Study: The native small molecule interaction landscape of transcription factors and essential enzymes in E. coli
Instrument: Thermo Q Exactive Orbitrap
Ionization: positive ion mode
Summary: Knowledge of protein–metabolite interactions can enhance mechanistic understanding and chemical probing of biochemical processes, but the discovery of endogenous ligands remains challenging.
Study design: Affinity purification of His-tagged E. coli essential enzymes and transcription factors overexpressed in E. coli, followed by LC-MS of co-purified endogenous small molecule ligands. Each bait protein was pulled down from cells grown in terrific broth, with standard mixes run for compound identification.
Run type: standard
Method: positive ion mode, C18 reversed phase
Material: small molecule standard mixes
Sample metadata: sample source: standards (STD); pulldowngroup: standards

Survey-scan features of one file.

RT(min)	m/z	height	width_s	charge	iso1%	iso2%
2.04	328.115	2.7e4	7	-	-	-
2.04	219.175	9.4e3	11	-	-	-
2.06	180.102	5.0e4	4	-	-	-
2.06	154.061	3.8e4	7	-	-	-
2.06	453.860	3.1e4	211	-	-	-
2.06	245.100	1.1e4	18	-	-	-
2.06	255.970	1.1e4	27	-	-	-
2.06	250.993	1.1e4	11	-	-	-
2.08	435.812	2.2e4	146	-	-	-
2.08	300.202	1.7e4	115	-	-	-
2.08	231.048	1.1e4	25	-	-	-
2.08	542.755	1.1e4	21	-	-	-
2.08	440.844	8.9e3	7	-	-	-
2.10	225.034	9.8e4	7	-	-	-
2.10	254.995	5.5e4	8	-	-	-
2.10	236.985	5.1e4	8	-	-	-
2.10	252.008	4.3e4	8	-	-	-
2.10	267.018	3.4e4	8	-	-	-
2.10	268.975	3.3e4	6	-	-	-
2.10	192.995	2.8e4	7	-	-	-
2.10	268.003	2.4e4	6	-	-	-
2.10	441.298	2.3e4	101	-	-	-
2.10	295.999	2.2e4	6	-	-	-
2.10	215.050	2.1e4	6	-	-	-
2.10	239.023	1.9e4	7	-	-	-
2.10	310.014	1.6e4	6	-	-	-
2.10	187.037	1.5e4	4	-	-	-
2.10	384.954	1.4e4	4	-	-	-
2.10	259.076	1.3e4	10	-	-	-
2.10	305.027	1.1e4	4	-	-	-
2.10	326.296	1.1e4	21	-	-	-
2.10	201.073	1.0e4	31	-	-	-
2.10	324.914	9.5e3	4	-	-	-
2.12	253.029	1.6e5	7	1	11	-
2.12	249.007	1.3e5	8	1	10	-
2.12	281.024	1.0e5	8	1	13	-
2.12	243.045	8.5e4	7	-	-	-
2.12	262.984	7.1e4	14	-	-	-
2.12	257.060	6.9e4	8	-	-	-
2.12	400.926	5.9e4	8	-	-	-
2.12	254.951	5.3e4	8	-	-	-
2.12	220.990	5.3e4	7	-	-	-
2.12	208.990	4.2e4	8	-	-	-
2.12	263.982	4.2e4	8	-	-	-
2.12	197.039	3.9e4	7	-	-	-
2.12	151.076	3.1e4	8	-	-	-
2.12	321.022	3.0e4	8	-	-	-
2.12	370.964	2.9e4	8	-	-	-
2.12	305.983	2.9e4	7	-	-	-
2.12	211.006	2.8e4	6	-	-	-
2.12	271.039	2.7e4	8	-	-	-
2.12	227.000	2.7e4	7	-	-	-
2.12	413.933	2.6e4	7	-	-	-
2.12	285.055	2.4e4	7	-	-	-
2.12	335.038	2.2e4	6	-	-	-
2.12	256.949	1.6e4	4	-	-	-
2.12	384.980	1.6e4	6	-	-	-
2.12	245.040	1.6e4	4	-	-	-
2.12	272.035	1.4e4	4	-	-	-
2.12	241.016	1.4e4	4	-	-	-
2.12	206.045	1.0e4	28	-	-	-
2.12	209.058	8.7e3	8	-	-	-
2.14	218.995	1.3e4	61	-	-	-
2.14	449.828	9.4e3	10	-	-	-
2.16	301.155	6.5e4	4	-	-	-
2.16	329.178	1.5e4	115	-	-	-
2.16	290.889	1.2e4	25	-	-	-
2.16	226.038	1.2e4	7	-	-	-
2.16	293.935	1.2e4	71	-	-	-
2.16	221.154	9.3e3	23	-	-	-
2.17	496.067	1.7e5	7	1	24	10
2.17	248.537	8.4e4	7	-	-	-
2.17	192.175	6.3e4	23	-	-	-
2.17	239.532	4.8e4	6	-	-	-
2.17	242.562	4.5e4	7	-	-	-
2.17	190.795	4.2e4	57	-	-	-
2.17	221.577	3.3e4	6	-	-	-
2.17	367.024	2.5e4	7	-	-	-
2.17	484.116	2.5e4	7	-	-	-
2.17	233.556	2.3e4	4	-	-	-
2.17	519.072	1.9e4	4	-	-	-
2.17	355.070	1.5e4	79	-	-	-
2.17	489.104	1.4e4	14	-	-	-
2.17	153.019	1.3e4	4	-	-	-
2.17	275.164	1.0e4	9	-	-	-
2.19	483.051	9.0e4	9	1	26	-
2.19	501.061	4.2e4	8	-	-	-
2.19	544.031	4.1e4	8	-	-	-
2.19	191.467	3.6e4	37	3	40	-
2.19	548.989	3.1e4	7	-	-	-
2.19	512.004	2.5e4	6	1	50	-
2.19	296.091	2.4e4	7	-	-	-
2.19	314.152	2.2e4	19	-	-	-
2.19	543.045	2.2e4	6	-	-	-
2.19	481.075	2.1e4	6	-	-	-
2.19	192.052	2.0e4	7	-	-	-
2.19	195.467	1.7e4	70	-	-	-
2.19	309.936	1.7e4	119	-	-	-
2.19	533.088	1.6e4	6	-	-	-
2.19	557.022	1.6e4	6	-	-	-
2.19	515.013	1.5e4	6	-	-	-
2.19	151.039	1.4e4	4	-	-	-
2.19	305.066	1.4e4	39	-	-	-
2.19	385.035	1.1e4	4	-	-	-
2.19	179.000	9.4e3	8	-	-	-
2.21	275.197	1.2e5	6	-	-	-
2.21	530.015	2.3e4	7	-	-	-
2.21	533.023	1.7e4	4	-	-	-
2.23	208.134	1.2e4	14	-	-	-
2.25	313.148	1.1e5	17	-	-	-
2.25	159.084	1.0e4	17	-	-	-
2.27	323.916	3.7e4	239	-	-	-
2.27	239.225	1.2e4	8	-	-	-
2.27	185.154	1.2e4	18	-	-	-
2.29	220.006	1.9e5	4	-	-	-
2.29	216.063	1.9e5	4	1	20	-
2.29	210.071	1.8e5	6	-	-	-
2.29	248.001	1.6e5	4	-	-	-
2.29	249.055	1.5e5	6	-	-	-
2.29	375.074	1.3e5	3	-	-	-
2.29	282.056	1.2e5	4	-	-	-
2.29	221.060	1.2e5	6	-	-	-
2.29	250.001	1.1e5	6	-	-	-
2.29	246.019	1.1e5	4	-	-	-
2.29	274.014	1.0e5	4	-	-	-
2.29	378.113	1.0e5	4	-	-	-
2.29	217.039	9.8e4	4	-	-	-
2.29	441.075	9.3e4	4	-	-	-
2.29	264.029	8.8e4	6	-	-	-
2.29	224.087	8.7e4	6	-	-	-
2.29	283.977	8.7e4	6	-	-	-
2.29	297.030	8.4e4	6	-	-	-
2.29	282.025	8.0e4	4	-	-	-
2.29	250.039	7.9e4	4	-	-	-
2.29	293.015	7.5e4	4	-	-	-
2.29	238.066	7.3e4	4	-	-	-
2.29	235.076	7.3e4	6	-	-	-
2.29	176.071	7.1e4	6	-	-	-
2.29	321.030	6.8e4	4	-	-	-
2.29	266.011	6.7e4	4	-	-	-
2.29	292.011	6.6e4	6	-	-	-
2.29	411.114	6.2e4	4	-	-	-
2.29	411.942	5.7e4	6	-	-	-
2.29	235.049	5.3e4	7	-	-	-
2.29	203.050	5.0e4	4	-	-	-
2.29	251.022	4.9e4	6	-	-	-
2.29	250.977	4.8e4	6	-	-	-
2.29	288.030	4.7e4	6	-	-	-
2.29	254.061	4.6e4	4	-	-	-
2.29	332.038	4.6e4	4	-	-	-
2.29	346.054	4.6e4	6	-	-	-
2.29	260.035	4.5e4	6	-	-	-
2.29	314.064	4.4e4	4	-	-	-
2.29	213.034	4.4e4	6	-	-	-
2.29	311.009	4.3e4	4	-	-	-
2.29	251.997	4.2e4	4	-	-	-
2.29	326.015	4.0e4	6	-	-	-
2.29	302.051	4.0e4	4	-	-	-
2.29	307.015	4.0e4	4	-	-	-
2.29	280.067	3.6e4	4	-	-	-
2.29	353.985	3.6e4	6	-	-	-
2.29	235.011	3.5e4	6	-	-	-
2.29	335.010	3.4e4	4	-	-	-
2.29	424.949	3.3e4	4	-	-	-
2.29	296.071	3.3e4	6	-	-	-
2.29	320.985	3.3e4	6	-	-	-
2.29	278.034	3.1e4	4	-	-	-
2.29	344.228	3.1e4	9	-	-	-
2.29	332.936	3.0e4	4	-	-	-
2.29	189.021	3.0e4	4	-	-	-
2.29	401.913	2.9e4	6	-	-	-
2.29	350.947	2.9e4	8	-	-	-
2.29	363.954	2.8e4	4	-	-	-
2.29	223.056	2.8e4	4	-	-	-
2.29	314.027	2.7e4	4	-	-	-
2.29	393.931	2.6e4	4	-	-	-
2.29	278.045	2.6e4	6	-	-	-
2.29	253.022	2.6e4	6	-	-	-
2.29	285.974	2.5e4	6	-	-	-
2.29	293.008	2.5e4	4	-	-	-
2.29	200.089	2.5e4	4	-	-	-
2.29	311.045	2.5e4	4	-	-	-
2.29	245.060	2.1e4	4	-	-	-
2.29	157.086	1.6e4	4	-	-	-
2.29	167.143	1.2e4	25	-	-	-
2.29	349.184	1.2e4	9	-	-	-
2.29	251.201	1.0e4	10	-	-	-
2.30	328.114	5.8e4	4	-	-	-
2.30	290.160	2.4e4	9	-	-	-
2.30	154.061	1.8e4	4	-	-	-
2.30	196.138	1.3e4	33	-	-	-
2.30	229.449	1.1e4	13	-	-	-
2.30	481.855	9.9e3	18	-	-	-
2.32	219.028	1.4e4	28	-	-	-
2.34	372.187	1.4e4	7	-	-	-
2.34	272.917	1.3e4	27	-	-	-
2.34	274.909	1.2e4	10	-	-	-
2.36	248.116	1.0e5	8	-	-	-
2.36	314.856	1.6e4	29	-	-	-
2.36	328.197	1.5e4	9	-	-	-
2.36	253.881	1.1e4	7	-	-	-
2.36	283.912	9.5e3	7	-	-	-
2.36	206.045	9.3e3	8	-	-	-
2.36	256.909	8.3e3	4	-	-	-
2.38	231.113	5.4e4	8	-	-	-
2.38	189.102	4.8e4	8	-	-	-
2.38	190.087	3.4e4	9	-	-	-
2.38	266.959	1.3e4	52	-	-	-
2.38	188.925	1.1e4	10	-	-	-
2.38	250.964	1.1e4	7	-	-	-
2.38	203.004	1.0e4	13	-	-	-
2.38	349.825	9.9e3	9	-	-	-
2.38	421.833	9.8e3	8	-	-	-
2.38	346.912	9.5e3	7	-	-	-
2.38	368.892	8.9e3	9	-	-	-
2.38	292.908	8.9e3	7	-	-	-
2.40	264.912	2.0e4	32	-	-	-
2.40	342.888	1.1e4	8	-	-	-
2.40	219.967	1.1e4	8	-	-	-
2.40	176.973	1.0e4	7	-	-	-
2.40	272.267	8.8e3	6	-	-	-
2.42	220.170	6.1e4	6	-	-	-
2.42	210.022	2.7e4	6	-	-	-
2.42	228.946	1.3e4	21	-	-	-
2.42	163.087	1.2e4	4	-	-	-
2.42	293.056	1.2e4	4	-	-	-
2.42	401.822	1.1e4	7	-	-	-
2.42	215.034	1.0e4	8	-	-	-
2.42	376.888	9.1e3	7	-	-	-
2.43	276.842	1.4e4	9	-	-	-
2.43	256.887	9.4e3	4	-	-	-
2.43	265.180	9.0e3	7	-	-	-
2.45	303.050	1.9e5	6	1	17	-
2.45	523.018	8.8e4	6	-	-	-
2.45	512.989	7.8e4	6	-	-	-
2.45	477.012	7.2e4	6	-	-	-
2.45	445.075	5.4e4	7	-	-	-
2.45	387.071	4.1e4	6	-	-	-
2.45	327.050	3.8e4	7	-	-	-
2.45	273.039	3.5e4	6	-	-	-
2.45	514.986	2.2e4	4	-	-	-
2.45	522.008	1.9e4	6	-	-	-
2.47	340.260	1.3e5	8	1	18	-
2.47	388.254	5.3e4	7	-	-	-
2.47	371.228	4.2e4	8	-	-	-
2.49	269.060	2.1e5	5	-	-	-
2.49	256.966	2.0e5	5	-	-	-
2.49	253.016	2.0e5	5	-	-	-
2.49	299.004	1.7e5	5	-	-	-
2.49	223.028	1.6e5	5	-	-	-
2.49	312.030	1.4e5	5	-	-	-
2.49	319.043	1.4e5	5	-	-	-
2.49	265.000	1.1e5	5	-	-	-
2.49	209.039	1.1e5	5	-	-	-
2.49	407.128	1.1e5	3	-	-	-
2.49	251.023	1.1e5	5	-	-	-
2.49	273.091	1.0e5	5	-	-	-
2.49	191.987	9.4e4	4	-	-	-
2.49	241.038	9.3e4	5	-	-	-
2.49	241.065	8.0e4	5	-	-	-
2.49	366.920	7.3e4	5	-	-	-
2.49	237.034	7.1e4	5	-	-	-
2.49	265.998	6.6e4	4	-	-	-
2.49	209.998	6.2e4	5	-	-	-
2.49	337.053	5.8e4	5	-	-	-
2.49	245.060	5.6e4	5	-	-	-
2.49	384.930	5.4e4	5	-	-	-
2.49	273.055	5.4e4	4	-	-	-
2.49	298.014	5.4e4	4	-	-	-
2.49	293.050	5.1e4	4	-	-	-
2.49	333.058	4.8e4	4	-	-	-
2.49	326.974	4.6e4	4	-	-	-
2.49	255.016	4.6e4	4	-	-	-
2.49	178.979	4.3e4	4	-	-	-
2.49	315.048	4.3e4	4	-	-	-
2.49	326.046	4.2e4	4	-	-	-
2.49	227.050	4.1e4	4	-	-	-
2.49	299.088	4.0e4	4	-	-	-
2.49	374.902	4.0e4	4	-	-	-
2.49	211.977	3.5e4	4	-	-	-
2.49	220.989	3.5e4	4	-	-	-
2.49	284.035	3.3e4	4	-	-	-
2.49	295.181	3.1e4	17	-	-	-
2.49	350.947	3.0e4	7	-	-	-
2.49	270.991	2.6e4	5	-	-	-
2.49	344.985	2.6e4	4	-	-	-
2.49	416.212	2.4e4	7	-	-	-
2.49	255.970	1.4e4	29	-	-	-
2.49	197.961	1.1e4	27	-	-	-
2.51	171.102	1.2e5	17	1	12	-
2.51	202.086	1.2e5	5	-	-	-
2.51	242.996	7.8e4	5	-	-	-
2.51	220.097	7.4e4	5	-	-	-
2.51	258.963	6.8e4	4	-	-	-
2.51	271.027	6.3e4	7	-	-	-
2.51	269.033	3.9e4	4	-	-	-
2.51	255.044	3.8e4	4	-	-	-
2.51	305.027	3.3e4	4	-	-	-
2.51	234.112	2.7e4	4	-	-	-
2.51	172.112	2.1e4	65	-	-	-
2.51	297.243	1.9e4	125	-	-	-
2.51	191.129	1.9e4	51	-	-	-
2.51	231.040	1.3e4	23	-	-	-
2.51	350.911	1.3e4	83	-	-	-
2.51	449.828	1.1e4	10	-	-	-
2.53	467.042	1.8e5	4	-	-	-
2.53	429.070	1.5e5	4	1	42	-
2.53	461.098	1.3e5	4	-	-	-
2.53	243.088	1.0e5	4	-	-	-
2.53	472.068	9.4e4	4	1	35	-
2.53	285.098	8.2e4	5	-	-	-
2.53	402.146	8.1e4	4	-	-	-
2.53	315.109	7.1e4	4	-	-	-
2.53	382.035	6.7e4	4	-	-	-
2.53	435.060	5.9e4	4	-	-	-
2.53	469.039	5.6e4	4	-	-	-
2.53	419.115	5.4e4	4	-	-	-
2.53	448.067	5.2e4	4	-	-	-
2.53	400.047	5.1e4	4	-	-	-
2.53	383.154	4.5e4	4	-	-	-
2.53	425.123	3.4e4	4	-	-	-
2.53	445.122	3.2e4	9	-	-	-
2.53	225.041	3.1e4	4	-	-	-
2.53	217.055	2.7e4	4	-	-	-
2.53	229.013	2.4e4	100	-	-	-
2.53	195.042	1.8e4	88	-	-	-
2.53	236.016	1.8e4	60	-	-	-
2.53	220.051	1.7e4	56	-	-	-
2.53	178.034	1.6e4	84	-	-	-
2.53	337.932	1.6e4	60	-	-	-
2.53	479.079	1.5e4	7	-	-	-
2.53	355.070	1.4e4	22	-	-	-
2.53	481.818	1.3e4	28	-	-	-
2.53	250.993	1.2e4	28	-	-	-
2.54	372.222	1.9e4	6	-	-	-
2.54	542.755	1.0e4	8	-	-	-
2.56	183.062	1.7e5	105	-	-	-
2.56	239.107	1.1e5	6	-	-	-
2.56	179.030	6.4e4	129	-	-	-
2.56	305.066	5.6e4	21	-	-	-
2.56	256.133	4.8e4	4	-	-	-
2.56	531.137	3.3e4	4	-	-	-
2.56	375.131	2.8e4	7	-	-	-
2.56	360.244	2.5e4	25	-	-	-
2.56	668.346	2.2e4	4	3	105	-
2.56	158.017	1.2e4	11	-	-	-
2.56	208.134	1.1e4	16	-	-	-
2.58	397.845	1.1e4	11	-	-	-
2.58	196.003	1.0e4	12	-	-	-
2.58	345.346	9.0e3	14	-	-	-
2.60	437.108	9.0e4	7	1	22	-
2.60	189.102	7.1e4	4	-	-	-
2.60	190.086	7.0e4	4	-	-	-
2.60	352.133	6.9e4	3	-	-	-
2.60	271.106	6.6e4	4	-	-	-
2.60	231.113	6.1e4	4	-	-	-
2.60	432.281	5.4e4	4	-	-	-
2.60	419.098	4.9e4	6	-	-	-
2.60	415.254	3.1e4	4	-	-	-
2.60	460.240	2.7e4	6	-	-	-
2.60	285.040	1.7e4	18	-	-	-
2.60	254.889	1.5e4	16	-	-	-
2.60	177.112	1.2e4	17	-	-	-
2.60	225.149	9.3e3	8	-	-	-
2.60	250.964	9.3e3	12	-	-	-
2.60	306.906	9.0e3	12	-	-	-
2.62	182.065	3.9e4	71	-	-	-
2.62	253.217	1.2e4	11	-	-	-
2.62	208.982	1.1e4	13	-	-	-
2.62	207.102	1.1e4	9	-	-	-
2.62	190.010	1.1e4	16	-	-	-
2.62	286.959	1.1e4	13	-	-	-
2.62	215.034	9.5e3	12	-	-	-
2.62	221.004	9.0e3	10	-	-	-
2.62	167.143	8.5e3	9	-	-	-
2.64	235.049	1.5e4	16	-	-	-
2.64	276.842	1.4e4	14	-	-	-
2.64	347.080	1.2e4	11	-	-	-
2.64	243.028	1.2e4	28	-	-	-
2.64	221.118	1.1e4	10	-	-	-
2.64	327.009	1.1e4	13	-	-	-
2.64	288.913	1.0e4	10	-	-	-
2.64	271.227	9.2e3	7	-	-	-
2.64	197.154	8.8e3	13	-	-	-
2.64	278.839	8.2e3	4	-	-	-
2.66	306.942	1.1e4	11	-	-	-
2.66	241.180	9.3e3	10	-	-	-
2.66	283.912	9.0e3	7	-	-	-
2.66	292.975	8.6e3	6	-	-	-
2.67	222.000	3.4e4	127	-	-	-
2.67	237.124	2.9e4	9	-	-	-
2.67	193.050	2.8e4	14	-	-	-
2.67	172.133	2.1e4	8	-	-	-
2.67	274.165	1.8e4	9	-	-	-
2.67	155.107	1.3e4	16	-	-	-
2.67	199.058	1.0e4	14	-	-	-
2.69	476.308	5.7e4	6	-	-	-
2.69	228.048	3.5e4	4	-	-	-
2.69	208.097	3.0e4	6	-	-	-
2.69	195.066	2.9e4	23	-	-	-
